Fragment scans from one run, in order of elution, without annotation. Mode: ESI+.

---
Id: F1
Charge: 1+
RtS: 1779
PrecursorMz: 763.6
moz: [393.2, 703.5]
I: [100, 19]

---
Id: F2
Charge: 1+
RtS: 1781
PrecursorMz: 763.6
moz: [311.5, 393.2, 394.3, 444.1, 491.9, 549.2, 603.0, 604.5, 605.0, 615.3, 653.4, 657.4, 664.6, 704.5, 705.4, 728.4, 747.4, 763.8]
I: [11, 94, 100, 5, 6, 5, 6, 8, 8, 5, 7, 5, 10, 24, 9, 10, 16, 7]

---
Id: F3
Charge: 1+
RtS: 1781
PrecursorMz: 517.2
moz: [317.1, 350.3, 356.4, 371.2, 399.3, 399.8, 406.4, 410.1, 412.4, 431.2, 434.6, 447.1, 448.9, 474.2, 498.4, 499.2, 502.2, 517.5]
I: [24, 25, 29, 15, 29, 38, 18, 24, 22, 28, 30, 35, 81, 22, 73, 100, 14, 93]

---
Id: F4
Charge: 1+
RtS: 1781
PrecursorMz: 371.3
moz: [110.9, 128.9, 146.9, 240.9, 258.9, 355.2, 371.3]
I: [15, 52, 60, 42, 100, 4, 3]

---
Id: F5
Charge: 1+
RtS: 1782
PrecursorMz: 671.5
moz: [301.0, 319.2, 341.9, 375.2, 393.3, 393.9, 534.7, 539.4, 555.2, 588.7, 592.4, 602.5, 613.2, 626.0, 641.0, 653.5, 654.5, 671.5]
I: [3, 80, 5, 100, 54, 3, 5, 3, 3, 3, 8, 5, 6, 4, 5, 22, 6, 40]

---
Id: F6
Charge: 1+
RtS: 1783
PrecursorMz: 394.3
moz: [281.2, 282.2, 312.3, 376.3, 394.3]
I: [89, 35, 4, 7, 100]

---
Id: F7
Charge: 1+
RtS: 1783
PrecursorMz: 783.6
moz: [393.3, 399.5, 411.2, 413.0, 415.2, 443.1, 487.4, 503.4, 527.4, 597.9, 616.1, 639.8, 699.7, 723.0, 723.5, 739.6, 765.4, 783.6]
I: [80, 22, 8, 6, 9, 6, 8, 13, 10, 6, 16, 6, 8, 8, 7, 6, 25, 100]

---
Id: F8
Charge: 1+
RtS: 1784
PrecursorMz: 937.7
moz: [579.9, 607.5, 639.4, 640.6, 641.5, 653.4, 654.5, 655.8, 761.5, 817.3, 819.2, 877.4, 937.6]
I: [1, 1, 2, 4, 1, 1, 6, 1, 1, 1, 1, 3, 100]

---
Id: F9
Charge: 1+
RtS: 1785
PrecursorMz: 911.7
moz: [513.3, 613.3, 614.5, 615.4, 626.5, 627.5, 628.6, 629.3, 641.5, 653.4, 654.6, 655.4, 657.3, 683.4, 731.0, 793.4, 851.5, 911.6]
I: [14, 4, 6, 3, 1, 1, 1, 1, 1, 4, 4, 2, 1, 1, 1, 1, 1, 100]

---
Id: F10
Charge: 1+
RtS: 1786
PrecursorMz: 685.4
moz: [271.3, 316.3, 329.3, 436.4, 451.2, 458.3, 471.6, 548.9, 555.3, 556.4, 602.3, 617.5, 625.3, 627.6, 639.4, 643.6, 667.2, 685.6]
I: [7, 7, 10, 8, 8, 7, 12, 7, 100, 11, 6, 11, 12, 6, 12, 15, 37, 18]

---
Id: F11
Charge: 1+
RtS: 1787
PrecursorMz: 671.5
moz: [319.2, 320.1, 375.2, 376.3, 394.2, 420.5, 505.5, 614.0, 654.5, 671.7]
I: [58, 10, 100, 10, 14, 3, 5, 7, 12, 24]

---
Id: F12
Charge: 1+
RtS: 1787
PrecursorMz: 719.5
moz: [243.1, 469.3, 491.2, 582.7, 650.5, 659.3, 701.5, 719.4]
I: [3, 57, 100, 21, 5, 6, 6, 3]

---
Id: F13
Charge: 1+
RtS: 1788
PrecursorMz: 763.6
moz: [387.5, 393.3, 429.2, 464.3, 497.3, 509.3, 536.5, 604.2, 618.0, 639.5, 645.4, 657.1, 697.5, 705.5, 707.6, 719.3, 735.3, 747.2]
I: [5, 11, 8, 7, 41, 18, 4, 15, 8, 7, 21, 4, 9, 100, 6, 7, 5, 31]

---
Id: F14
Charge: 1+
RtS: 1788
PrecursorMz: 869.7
moz: [319.3, 551.8, 591.6, 613.4, 615.4, 673.2, 698.4, 701.7, 750.4, 817.0, 852.7, 869.7]
I: [25, 3, 4, 100, 3, 5, 3, 6, 7, 3, 3, 8]

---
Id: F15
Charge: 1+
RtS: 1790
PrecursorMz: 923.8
moz: [319.2, 321.2, 627.5, 639.6, 640.4, 645.4, 650.8, 661.2, 667.5, 718.7, 727.5, 743.6, 786.7, 838.6, 854.6, 863.4, 905.3, 923.6]
I: [2, 1, 1, 3, 11, 1, 1, 1, 1, 2, 1, 1, 3, 1, 2, 5, 1, 100]

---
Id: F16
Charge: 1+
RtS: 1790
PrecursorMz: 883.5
moz: [469.4, 493.3, 599.5, 627.6, 631.3, 632.2, 655.3, 656.1, 721.5]
I: [3, 7, 3, 5, 42, 4, 100, 5, 9]

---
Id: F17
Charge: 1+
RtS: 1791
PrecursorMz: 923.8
moz: [317.3, 319.3, 321.3, 429.0, 444.6, 613.2, 627.6, 639.4, 640.5, 641.5, 667.5, 720.1, 787.2, 788.6, 804.4, 856.0, 864.4, 924.1]
I: [8, 23, 8, 5, 4, 5, 22, 50, 6, 100, 9, 6, 4, 5, 5, 9, 8, 39]

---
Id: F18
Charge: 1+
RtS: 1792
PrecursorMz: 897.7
moz: [319.2, 320.4, 321.0, 322.0, 361.1, 580.0, 613.6, 614.8, 615.4, 616.5, 641.4, 642.5, 643.6, 657.4, 694.4, 839.2, 841.3, 887.7]
I: [12, 22, 14, 8, 11, 9, 36, 24, 47, 61, 79, 100, 15, 14, 14, 14, 12, 21]

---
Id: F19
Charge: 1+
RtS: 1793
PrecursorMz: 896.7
moz: [319.2, 577.4, 611.8, 613.5, 639.5, 720.4, 760.5, 828.2, 836.7, 896.7]
I: [9, 1, 1, 13, 26, 1, 3, 1, 1, 100]

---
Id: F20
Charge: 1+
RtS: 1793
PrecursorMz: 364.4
moz: [135.1, 163.2, 177.2, 182.1, 194.9, 196.2, 210.0, 224.2, 238.2, 247.3, 252.3, 265.3, 266.2, 280.3, 282.2, 294.3, 308.3, 364.3]
I: [8, 8, 6, 7, 5, 16, 14, 6, 18, 28, 9, 22, 10, 16, 100, 11, 9, 51]

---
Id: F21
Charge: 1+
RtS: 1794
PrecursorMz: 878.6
moz: [526.2, 536.4, 578.4, 602.6, 644.5, 694.6, 719.1, 741.3, 757.6, 758.5, 762.5, 797.1, 809.1, 817.4, 818.0, 818.6, 832.3, 878.4]
I: [1, 2, 3, 1, 1, 2, 2, 3, 2, 3, 1, 1, 2, 6, 5, 12, 3, 100]

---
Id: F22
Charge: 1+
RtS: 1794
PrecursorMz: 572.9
moz: [317.0, 317.9, 318.9, 412.3, 436.7, 512.4, 513.2, 537.1, 554.5, 555.1, 572.6]
I: [40, 26, 100, 4, 4, 3, 6, 4, 4, 5, 6]

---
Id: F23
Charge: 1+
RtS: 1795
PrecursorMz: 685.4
moz: [291.5, 332.1, 362.4, 398.2, 420.2, 427.0, 457.0, 459.0, 555.4, 556.1, 559.3, 575.1, 601.5, 603.7, 609.2, 645.6, 668.8, 685.7]
I: [26, 48, 55, 31, 45, 29, 78, 35, 100, 96, 30, 28, 27, 52, 27, 26, 61, 73]

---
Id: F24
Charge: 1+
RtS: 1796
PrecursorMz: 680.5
moz: [337.2, 367.5, 397.6, 425.1, 449.2, 450.2, 476.8, 558.2, 560.4, 573.5, 598.4, 619.5, 620.3, 621.6, 623.4, 634.3, 662.5, 663.4]
I: [15, 27, 16, 30, 16, 15, 25, 17, 42, 15, 21, 78, 74, 32, 25, 15, 100, 34]

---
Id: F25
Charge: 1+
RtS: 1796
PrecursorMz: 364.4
moz: [149.0, 163.0, 168.0, 182.1, 196.1, 210.2, 224.2, 238.1, 247.2, 252.3, 265.2, 266.3, 280.3, 282.2, 283.3, 294.2, 308.3, 364.3]
I: [8, 8, 8, 12, 12, 15, 12, 15, 38, 14, 19, 11, 12, 100, 23, 12, 12, 32]

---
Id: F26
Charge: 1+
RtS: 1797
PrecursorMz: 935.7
moz: [596.3, 638.5, 643.2, 653.4, 654.4, 743.0, 799.7, 815.4, 833.6, 870.0, 875.4, 935.6]
I: [1, 2, 1, 1, 1, 2, 1, 2, 1, 1, 11, 100]

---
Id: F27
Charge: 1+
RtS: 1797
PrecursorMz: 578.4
moz: [315.7, 320.2, 391.3, 411.3, 412.9, 437.3, 445.4, 461.3, 477.3, 495.4, 496.2, 497.4, 519.1, 521.2, 531.4, 560.4, 561.4, 578.6]
I: [4, 100, 6, 6, 5, 4, 4, 5, 5, 4, 14, 9, 4, 11, 7, 5, 4, 18]

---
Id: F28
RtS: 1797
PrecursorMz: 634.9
moz: [194.1, 362.9, 430.8, 487.5, 498.1, 498.8, 516.6, 534.4, 553.5, 555.6, 566.6, 575.3, 588.2, 598.6, 605.6, 616.4, 617.4, 635.1]
I: [5, 23, 35, 7, 15, 100, 7, 5, 11, 8, 58, 29, 6, 8, 6, 8, 13, 12]

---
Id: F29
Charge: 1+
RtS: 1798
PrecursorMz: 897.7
moz: [263.2, 319.1, 320.4, 321.3, 322.4, 577.4, 599.6, 600.5, 613.5, 614.6, 615.4, 616.4, 640.6, 641.5, 642.5, 830.3, 838.2, 898.0]
I: [3, 23, 5, 19, 4, 5, 4, 5, 31, 7, 40, 8, 5, 100, 14, 3, 5, 5]

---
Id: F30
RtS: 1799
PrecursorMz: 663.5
moz: [293.0, 437.3, 551.3, 603.4, 606.8, 607.3]
I: [6, 22, 38, 11, 3, 100]

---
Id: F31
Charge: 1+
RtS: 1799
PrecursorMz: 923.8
moz: [319.2, 320.3, 341.0, 429.9, 614.6, 628.5, 639.5, 640.5, 641.6, 642.5, 643.1, 735.1, 739.9, 757.6, 788.5, 799.1, 890.6, 907.2]
I: [45, 20, 12, 21, 31, 10, 29, 100, 40, 72, 18, 21, 11, 12, 23, 21, 12, 11]

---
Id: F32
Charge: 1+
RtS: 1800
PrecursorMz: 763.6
moz: [393.3, 469.6, 505.2, 515.6, 583.5, 602.3, 603.5, 604.5, 626.4, 628.1, 655.9, 656.4, 691.8, 694.3, 703.4, 727.3, 732.3, 763.6]
I: [100, 5, 4, 11, 5, 4, 4, 14, 7, 12, 4, 9, 4, 11, 45, 5, 7, 10]

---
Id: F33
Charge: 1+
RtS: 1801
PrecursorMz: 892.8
moz: [443.9, 573.3, 575.4, 577.5, 591.6, 601.4, 636.4, 707.4, 713.4, 724.8, 729.7, 756.9, 773.5, 776.8, 825.0, 825.7, 833.4, 892.5]
I: [6, 5, 34, 7, 7, 5, 10, 6, 6, 9, 7, 18, 49, 9, 16, 8, 100, 20]

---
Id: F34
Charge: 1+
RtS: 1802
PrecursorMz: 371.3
moz: [111.0, 128.9, 146.9, 240.7, 258.9, 329.2, 353.4, 354.2, 354.9, 371.2]
I: [11, 62, 50, 34, 100, 3, 5, 5, 6, 10]

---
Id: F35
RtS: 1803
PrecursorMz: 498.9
moz: [226.8, 362.8, 417.4, 430.1, 430.7, 453.3, 480.2, 481.2]
I: [16, 47, 5, 4, 100, 4, 6, 3]

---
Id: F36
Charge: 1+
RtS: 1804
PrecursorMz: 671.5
moz: [319.2, 363.4, 375.4, 376.5, 393.3, 467.3, 498.8, 534.6, 535.2, 555.4, 588.7, 602.5, 611.2, 615.6, 633.9, 642.5, 653.5, 671.4]
I: [81, 4, 100, 4, 34, 4, 5, 4, 4, 4, 5, 6, 6, 6, 5, 13, 5, 32]

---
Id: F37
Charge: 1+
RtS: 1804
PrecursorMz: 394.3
moz: [255.3, 276.9, 280.7, 281.3, 282.1, 298.4, 312.1, 323.2, 338.5, 344.6, 350.6, 351.2, 352.4, 357.2, 366.4, 376.3, 377.2, 394.3]
I: [2, 6, 10, 27, 31, 2, 12, 3, 2, 3, 3, 4, 3, 5, 8, 8, 4, 100]

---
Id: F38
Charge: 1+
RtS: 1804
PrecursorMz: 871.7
moz: [319.4, 320.3, 321.3, 416.3, 438.0, 530.8, 543.4, 613.4, 614.5, 615.7, 667.1, 734.9, 753.1, 755.3, 783.1, 802.7, 811.4, 871.6]
I: [3, 2, 1, 1, 1, 1, 1, 4, 10, 5, 1, 2, 1, 1, 1, 3, 1, 100]

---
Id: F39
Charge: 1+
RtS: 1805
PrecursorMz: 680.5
moz: [301.4, 311.3, 377.1, 383.4, 403.3, 435.7, 447.5, 527.4, 553.5, 561.7, 562.6, 598.3, 599.6, 613.3, 621.4, 653.6, 663.4, 664.3]
I: [26, 23, 25, 26, 65, 31, 29, 25, 34, 40, 25, 24, 40, 79, 96, 32, 76, 100]

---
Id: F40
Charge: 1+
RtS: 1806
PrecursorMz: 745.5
moz: [469.2, 489.4, 517.3]
I: [56, 3, 100]

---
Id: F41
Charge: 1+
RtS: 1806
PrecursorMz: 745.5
moz: [469.3, 470.3, 489.4, 517.3, 518.3, 669.3, 678.7, 686.4, 688.7, 701.9]
I: [63, 45, 10, 100, 100, 6, 4, 4, 3, 4]

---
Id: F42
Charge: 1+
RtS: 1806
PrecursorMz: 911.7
moz: [430.1, 513.3, 613.5, 614.4, 615.5, 627.4, 628.6, 653.4, 654.7, 655.6, 656.5, 657.5, 658.4, 659.5, 774.7, 851.5, 853.0, 911.6]
I: [1, 2, 10, 11, 2, 2, 1, 5, 9, 4, 2, 2, 1, 2, 2, 1, 2, 100]

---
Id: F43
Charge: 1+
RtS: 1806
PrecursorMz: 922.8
moz: [319.3, 582.7, 622.3, 625.4, 639.4, 641.7, 644.2, 702.8, 718.5, 786.4, 854.7, 861.2, 861.9, 862.6, 922.7]
I: [5, 1, 1, 1, 32, 2, 2, 1, 1, 3, 1, 2, 2, 2, 100]

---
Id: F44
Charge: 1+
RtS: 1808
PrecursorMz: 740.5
moz: [285.2, 333.3, 390.5, 413.9, 467.3, 468.7, 490.2, 516.0, 543.5, 561.5, 604.4, 617.5, 622.6, 658.8, 680.4, 686.8, 704.9, 722.2]
I: [24, 35, 22, 24, 26, 12, 13, 23, 61, 100, 23, 15, 22, 20, 21, 10, 23, 19]

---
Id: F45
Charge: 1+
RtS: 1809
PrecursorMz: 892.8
moz: [551.7, 557.9, 571.4, 579.5, 611.5, 659.2, 674.3, 696.2, 711.4, 726.1, 772.3, 805.9, 832.5, 848.4, 857.5, 874.3, 875.3, 892.8]
I: [3, 2, 3, 4, 2, 5, 4, 4, 7, 5, 2, 7, 39, 4, 3, 4, 9, 100]

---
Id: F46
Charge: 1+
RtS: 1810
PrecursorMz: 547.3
moz: [475.1, 476.2, 487.3, 488.4, 489.4, 491.1, 503.3, 504.3, 505.1, 515.3, 516.3, 517.3, 518.2, 519.3, 520.3, 532.3, 533.3, 547.3]
I: [11, 26, 70, 49, 13, 13, 12, 51, 15, 59, 69, 40, 14, 100, 39, 53, 24, 26]

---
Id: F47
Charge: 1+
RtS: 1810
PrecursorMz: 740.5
moz: [259.0, 285.3, 333.0, 333.9, 529.5, 536.5, 561.8, 562.6, 599.2, 600.3, 605.4, 672.7, 681.5, 705.7, 706.4, 723.1, 723.8, 724.4]
I: [47, 64, 47, 64, 48, 58, 50, 58, 59, 48, 49, 68, 63, 48, 76, 100, 66, 60]

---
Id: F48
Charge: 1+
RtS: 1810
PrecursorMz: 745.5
moz: [469.3, 470.3, 471.2, 517.3, 518.3, 519.3, 587.5, 664.3, 687.5]
I: [29, 35, 17, 42, 100, 50, 4, 6, 6]

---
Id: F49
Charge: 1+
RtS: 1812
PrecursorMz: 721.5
moz: [325.3, 456.6, 516.9, 517.6, 563.5, 574.8, 575.4, 584.8, 601.7, 605.5, 638.7, 652.0, 661.4, 661.9, 680.3, 685.6, 702.7, 721.6]
I: [7, 7, 9, 6, 16, 12, 13, 37, 14, 12, 7, 14, 100, 21, 11, 6, 16, 41]

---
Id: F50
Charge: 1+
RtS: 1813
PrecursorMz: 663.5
moz: [438.2, 551.2, 552.2, 607.3, 608.2]
I: [4, 21, 37, 33, 100]

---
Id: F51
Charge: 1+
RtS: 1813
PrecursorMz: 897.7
moz: [319.4, 320.5, 321.2, 322.2, 613.6, 614.4, 615.1, 615.6, 616.5, 628.4, 641.6, 642.5, 643.5, 778.7, 782.6, 830.4, 853.0, 863.0]
I: [31, 19, 22, 23, 44, 28, 15, 29, 77, 15, 32, 100, 13, 11, 23, 25, 17, 20]

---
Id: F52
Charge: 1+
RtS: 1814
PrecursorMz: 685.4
moz: [226.8, 333.2, 351.4, 372.1, 393.6, 477.4, 482.9, 513.6, 550.7, 553.3, 555.2, 556.8, 569.2, 581.6, 603.5, 618.5, 627.6, 669.5]
I: [36, 44, 29, 33, 28, 29, 23, 26, 77, 20, 37, 43, 20, 20, 20, 52, 100, 31]

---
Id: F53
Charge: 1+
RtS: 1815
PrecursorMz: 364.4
moz: [135.1, 149.1, 168.2, 182.0, 196.2, 210.2, 224.2, 238.4, 247.2, 252.2, 265.2, 266.3, 280.2, 282.2, 294.3, 308.2, 322.2, 364.3]
I: [6, 6, 5, 7, 12, 17, 8, 13, 31, 12, 17, 4, 13, 100, 12, 14, 4, 35]

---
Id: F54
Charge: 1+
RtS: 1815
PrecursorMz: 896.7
moz: [319.2, 599.8, 613.5, 638.9, 639.5, 896.7]
I: [13, 1, 20, 1, 29, 100]

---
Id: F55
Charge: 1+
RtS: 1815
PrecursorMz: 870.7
moz: [319.2, 320.1, 553.9, 598.6, 613.4, 614.9, 630.7, 637.1, 656.4, 666.6, 674.5, 786.8, 801.5, 802.3, 810.3, 852.4, 870.6]
I: [10, 2, 1, 2, 41, 3, 2, 2, 2, 2, 2, 1, 1, 3, 3, 3, 100]

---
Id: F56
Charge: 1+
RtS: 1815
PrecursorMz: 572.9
moz: [316.9, 318.0, 318.9, 436.7, 504.9, 555.5, 572.6]
I: [46, 21, 100, 12, 7, 7, 4]

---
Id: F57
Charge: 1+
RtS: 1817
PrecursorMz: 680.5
moz: [338.0, 349.6, 394.7, 423.1, 441.2, 455.3, 484.4, 519.1, 552.6, 562.8, 564.7, 598.3, 600.3, 619.0, 620.3, 627.6, 663.3, 680.5]
I: [4, 7, 10, 8, 5, 7, 4, 9, 4, 9, 7, 13, 4, 4, 10, 4, 100, 7]

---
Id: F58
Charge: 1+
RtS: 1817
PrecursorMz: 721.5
moz: [247.9, 270.4, 400.3, 428.2, 450.8, 522.4, 534.4, 544.2, 549.3, 568.2, 585.8, 602.4, 616.4, 639.3, 660.3, 662.5, 664.3, 704.5]
I: [11, 16, 9, 15, 20, 10, 23, 21, 20, 13, 26, 21, 42, 10, 20, 100, 26, 40]

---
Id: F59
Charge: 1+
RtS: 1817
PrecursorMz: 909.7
moz: [341.0, 613.5, 627.5, 631.3, 635.4, 653.5, 655.5, 657.4, 681.4, 737.2, 747.6, 772.1, 849.6, 853.4, 862.6, 865.4, 890.4, 909.7]
I: [1, 3, 2, 17, 1, 5, 2, 1, 12, 1, 3, 1, 4, 1, 1, 2, 1, 100]

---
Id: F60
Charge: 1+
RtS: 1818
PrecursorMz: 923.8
moz: [319.1, 333.3, 370.1, 627.6, 629.9, 630.6, 632.6, 637.5, 639.5, 640.5, 641.5, 642.5, 653.0, 667.2, 788.6, 864.4, 891.2]
I: [9, 6, 4, 8, 3, 4, 4, 3, 27, 10, 100, 5, 4, 5, 4, 16, 4]

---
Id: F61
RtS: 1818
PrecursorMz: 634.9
moz: [313.4, 322.4, 362.8, 364.1, 430.7, 498.6, 515.2, 553.9, 554.5, 560.6, 566.7, 575.3, 591.3, 597.4, 616.1, 616.7, 634.6, 635.1]
I: [4, 6, 8, 5, 25, 100, 19, 6, 6, 4, 40, 21, 4, 3, 7, 8, 22, 8]

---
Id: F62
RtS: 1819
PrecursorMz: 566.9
moz: [284.3, 362.9, 408.1, 413.3, 430.8, 446.9, 484.3, 487.1, 498.9, 506.1, 507.6, 510.0, 548.4]
I: [3, 8, 3, 3, 100, 5, 12, 5, 26, 6, 5, 3, 9]

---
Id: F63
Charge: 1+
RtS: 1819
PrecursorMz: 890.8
moz: [575.8, 590.2, 618.0, 707.9, 718.2, 747.5, 753.6, 754.8, 807.5, 821.9, 830.5, 845.9, 862.6, 873.4, 890.5]
I: [1, 1, 2, 1, 4, 2, 2, 6, 2, 2, 1, 4, 1, 14, 100]

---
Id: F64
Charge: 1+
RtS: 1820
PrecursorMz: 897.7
moz: [319.3, 320.3, 321.3, 599.5, 613.5, 614.7, 615.5, 616.4, 638.4, 640.5, 641.5, 642.5, 761.6, 762.6, 836.6, 838.2, 880.7, 898.1]
I: [33, 4, 30, 4, 24, 8, 43, 5, 3, 10, 100, 12, 4, 6, 3, 9, 5, 19]

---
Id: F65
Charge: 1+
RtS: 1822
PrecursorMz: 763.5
moz: [273.2, 393.3, 509.3, 549.8, 558.2, 558.8, 579.7, 600.9, 620.7, 626.6, 643.5, 657.0, 680.2, 695.4, 703.5, 722.2, 751.5, 763.6]
I: [8, 79, 9, 9, 12, 15, 8, 11, 13, 38, 27, 15, 11, 26, 100, 11, 17, 16]

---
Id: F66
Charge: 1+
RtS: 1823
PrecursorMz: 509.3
moz: [226.4, 254.9, 296.4, 343.6, 372.7, 373.2, 398.1, 427.3, 440.8, 449.2, 451.3, 463.4, 466.9, 476.5, 490.3, 491.4, 494.1, 509.5]
I: [14, 13, 11, 14, 14, 29, 19, 27, 49, 24, 11, 21, 13, 12, 11, 39, 32, 100]

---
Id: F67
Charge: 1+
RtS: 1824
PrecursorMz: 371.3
moz: [111.0, 128.9, 146.9, 220.1, 235.1, 240.8, 254.9, 258.5, 259.1, 301.2, 303.1, 328.3, 329.2, 330.2, 353.3, 354.0, 355.1, 371.4]
I: [16, 48, 48, 4, 6, 40, 6, 7, 100, 8, 4, 3, 4, 6, 12, 4, 5, 12]

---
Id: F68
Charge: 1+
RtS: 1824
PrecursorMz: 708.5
moz: [454.3, 472.5, 480.5, 572.7, 607.2, 648.5, 663.3, 708.5]
I: [3, 7, 3, 4, 12, 4, 100, 7]

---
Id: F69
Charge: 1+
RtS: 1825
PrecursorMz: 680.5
moz: [259.4, 267.4, 393.3, 405.3, 446.6, 519.0, 545.0, 602.0, 613.3, 621.4, 638.0, 640.0, 645.5, 662.3, 664.1, 664.6, 666.1, 680.4]
I: [34, 29, 28, 29, 36, 37, 69, 33, 49, 96, 33, 38, 28, 40, 66, 100, 41, 60]

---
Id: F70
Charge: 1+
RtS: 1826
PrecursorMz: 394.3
moz: [151.0, 222.2, 223.1, 238.1, 272.3, 276.1, 280.2, 281.1, 282.1, 308.1, 310.0, 312.5, 326.3, 348.0, 352.1, 363.1, 376.5, 394.3]
I: [3, 4, 3, 4, 3, 4, 3, 23, 31, 3, 3, 6, 3, 3, 3, 3, 3, 100]

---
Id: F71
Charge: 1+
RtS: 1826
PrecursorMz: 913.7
moz: [320.3, 496.0, 613.4, 614.6, 615.4, 616.4, 617.7, 642.9, 655.4, 656.5, 657.8, 673.7, 683.5, 708.7, 715.4, 776.5, 895.0, 913.6]
I: [2, 3, 4, 9, 2, 6, 2, 2, 6, 12, 2, 2, 1, 2, 2, 4, 2, 100]

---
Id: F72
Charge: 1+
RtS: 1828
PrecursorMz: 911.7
moz: [319.3, 613.5, 614.5, 615.5, 628.3, 633.5, 653.4, 654.6, 655.6, 682.3, 683.3, 743.3, 749.5, 752.8, 838.2, 865.0, 881.3, 911.7]
I: [1, 7, 17, 5, 2, 1, 2, 4, 2, 3, 2, 1, 2, 2, 1, 2, 2, 100]

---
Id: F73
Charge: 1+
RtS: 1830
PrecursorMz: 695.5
moz: [309.2, 337.7, 415.2, 422.8, 439.4, 441.3, 467.3, 469.3, 495.3, 558.6, 575.4, 608.2, 626.6, 635.3, 637.3, 649.6, 664.5, 695.9]
I: [4, 4, 6, 3, 4, 17, 100, 79, 57, 8, 10, 4, 7, 28, 5, 5, 18, 7]

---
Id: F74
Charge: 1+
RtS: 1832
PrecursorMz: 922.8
moz: [319.2, 359.4, 637.7, 639.5, 640.7, 641.5, 650.8, 718.6, 742.7, 802.7, 854.6, 862.8, 922.6]
I: [3, 1, 1, 35, 2, 2, 4, 2, 1, 2, 2, 1, 100]

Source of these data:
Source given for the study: sea water
Instrument: TSQ Vantage (Thermo Scientific)
This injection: method: reverse phase LC, TSQ Vantage SRM, ESI; material: surface seawater; setting: coastal bay, surface water
Project: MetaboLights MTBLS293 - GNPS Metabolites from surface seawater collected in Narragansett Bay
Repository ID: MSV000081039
